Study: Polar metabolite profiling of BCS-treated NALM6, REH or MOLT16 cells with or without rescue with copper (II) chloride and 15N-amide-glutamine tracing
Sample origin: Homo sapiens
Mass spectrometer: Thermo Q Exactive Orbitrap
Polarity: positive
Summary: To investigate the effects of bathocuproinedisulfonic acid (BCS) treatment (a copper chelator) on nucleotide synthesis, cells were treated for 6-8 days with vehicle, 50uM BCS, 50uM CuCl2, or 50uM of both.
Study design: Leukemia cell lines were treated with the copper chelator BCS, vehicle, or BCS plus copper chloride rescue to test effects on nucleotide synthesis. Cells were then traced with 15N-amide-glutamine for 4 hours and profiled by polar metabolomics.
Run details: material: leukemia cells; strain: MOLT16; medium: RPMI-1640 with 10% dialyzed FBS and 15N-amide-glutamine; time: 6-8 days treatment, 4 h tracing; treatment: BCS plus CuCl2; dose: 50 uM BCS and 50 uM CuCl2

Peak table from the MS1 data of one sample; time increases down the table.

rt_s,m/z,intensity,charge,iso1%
517,238.092,6.2e5,-,-
517,340.046,5.6e5,-,-
517,266.086,4.4e5,-,-
517,719.054,3.7e5,-,-
517,268.102,3.6e5,-,-
517,444.056,3.4e5,-,-
517,349.123,3.2e5,-,-
517,177.044,3.1e5,-,-
517,275.075,3.0e5,-,-
517,175.072,2.8e5,-,-
517,336.052,2.7e5,-,-
517,446.052,2.6e5,-,-
517,347.057,2.5e5,-,-
517,364.067,2.5e5,-,-
517,239.139,2.4e5,-,-
517,274.092,2.3e5,-,-
517,144.029,2.3e5,-,-
517,129.018,2.0e5,-,-
517,448.050,1.7e5,-,-
517,150.086,1.5e5,-,-
517,285.093,1.4e5,-,-
518,338.049,6.9e5,-,-
518,206.103,3.1e5,-,-
518,342.043,2.6e5,-,-
518,321.091,2.2e5,-,-
518,179.041,2.1e5,-,-
518,285.046,1.8e5,-,-
518,203.056,1.5e5,-,-
518,201.051,1.2e5,-,-
518,89.035,1.1e5,-,-
520,111.067,8.9e5,-,-
520,138.066,8.4e5,-,-
520,97.064,8.1e5,-,-
520,354.082,7.8e5,-,-
520,99.068,6.7e5,-,-
520,72.068,6.5e5,-,-
520,292.113,5.7e5,-,-
520,382.077,5.6e5,-,-
520,203.103,4.9e5,-,-
520,191.103,4.7e5,-,-
520,366.131,4.4e5,-,-
520,173.092,4.1e5,-,-
520,337.086,3.4e5,-,-
520,124.123,3.1e5,-,-
520,197.056,3.1e5,-,-
520,195.088,2.8e5,-,-
520,244.092,2.1e5,-,-
520,186.088,2.0e5,-,-
520,159.077,1.9e5,-,-
520,205.082,1.7e5,-,-
520,169.072,1.5e5,-,-
520,410.072,1.4e5,-,-
520,177.077,1.4e5,-,-
521,107.066,6.0e5,-,-
521,78.067,6.0e5,-,-
521,412.116,5.5e5,-,-
521,132.071,4.4e5,-,-
521,158.165,1.2e5,-,-
521,151.062,1.1e5,-,-
522,132.062,3.2e5,-,-
524,207.124,1.3e5,-,-
525,125.000,6.8e5,-,-
525,135.096,3.3e5,-,-
525,322.123,2.4e5,-,-
525,86.084,1.9e5,-,-
525,158.081,1.9e5,-,-
525,286.065,1.3e5,-,-
527,355.067,6.2e5,-,-
527,114.055,4.9e5,-,-
527,319.062,3.9e5,-,-
527,255.059,2.8e5,-,-
527,133.063,2.5e5,-,-
527,86.096,2.3e5,-,-
528,259.107,5.0e5,-,-
528,124.051,4.4e5,-,-
528,293.086,3.8e5,-,-
528,134.070,3.0e5,-,-
528,296.064,2.4e5,-,-
528,113.035,2.3e5,-,-
528,433.330,2.1e5,-,-
528,211.019,1.8e5,-,-
528,204.044,1.8e5,-,-
528,393.101,1.6e5,-,-
528,515.213,1.5e5,-,-
528,499.216,1.4e5,-,-
528,315.068,1.1e5,-,-
528,199.144,1.1e5,-,-
528,166.062,1.0e5,-,-
528,93.021,1.0e5,-,-
528,205.119,7.5e4,-,-
530,135.080,2.7e5,-,-
530,98.984,2.5e5,-,-
530,314.107,2.1e5,-,-
531,72.068,5.1e5,-,-
531,258.091,4.6e5,-,-
531,432.142,3.3e5,-,-
531,111.079,3.2e5,-,-
531,666.129,2.8e5,-,-
531,71.060,2.6e5,-,-
531,358.113,2.3e5,-,-
